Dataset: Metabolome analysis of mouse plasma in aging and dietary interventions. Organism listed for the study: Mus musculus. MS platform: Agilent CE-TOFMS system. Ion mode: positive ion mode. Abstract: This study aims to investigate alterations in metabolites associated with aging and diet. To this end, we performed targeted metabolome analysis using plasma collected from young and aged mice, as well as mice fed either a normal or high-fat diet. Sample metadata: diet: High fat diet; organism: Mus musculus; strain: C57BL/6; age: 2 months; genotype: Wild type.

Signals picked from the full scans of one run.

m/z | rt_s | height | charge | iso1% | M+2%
134.039 | 1039 | 3.0e3 | - | - | -
64.017 | 1040 | 2.9e3 | - | - | -
101.009 | 1040 | 2.7e3 | - | - | -
137.039 | 1040 | 2.6e3 | - | - | -
165.007 | 1041 | 2.4e3 | - | - | -
66.959 | 1041 | 3.2e3 | - | - | -
66.343 | 1042 | 6.1e3 | - | - | -
153.031 | 1043 | 6.7e3 | - | - | -
67.011 | 1043 | 3.1e3 | - | - | -
251.073 | 1043 | 2.6e3 | - | - | -
297.246 | 1045 | 2.4e3 | - | - | -
68.019 | 1045 | 4.4e3 | - | - | -
67.484 | 1046 | 2.2e3 | - | - | -
66.907 | 1047 | 3.3e3 | - | - | -
164.985 | 1047 | 2.2e3 | - | - | -
66.936 | 1047 | 3.0e3 | - | - | -
425.213 | 1048 | 6.4e3 | - | - | -
66.832 | 1048 | 3.7e3 | - | - | -
165.063 | 1049 | 6.3e3 | - | - | -
66.324 | 1050 | 6.6e3 | - | - | -
162.991 | 1050 | 4.1e3 | - | - | -
67.375 | 1050 | 2.4e3 | - | - | -
66.230 | 1051 | 8.0e3 | - | - | -
66.343 | 1051 | 6.3e3 | - | - | -
66.540 | 1051 | 4.8e3 | - | - | -
66.484 | 1051 | 5.3e3 | - | - | -
51.106 | 1051 | 2.4e3 | - | - | -
267.229 | 1051 | 2.2e3 | - | - | -
64.928 | 1053 | 2.3e3 | - | - | -
68.022 | 1053 | 3.9e3 | - | - | -
116.996 | 1055 | 4.6e3 | - | - | -
135.028 | 1055 | 3.4e3 | - | - | -
137.032 | 1055 | 2.3e3 | - | - | -
376.235 | 1056 | 5.5e3 | - | - | -
182.033 | 1057 | 3.3e3 | - | - | -
107.069 | 1057 | 3.4e3 | - | - | -
67.389 | 1057 | 2.3e3 | - | - | -
425.219 | 1058 | 7.0e3 | - | - | -
129.033 | 1059 | 8.7e3 | - | - | -
147.042 | 1059 | 5.8e3 | - | - | -
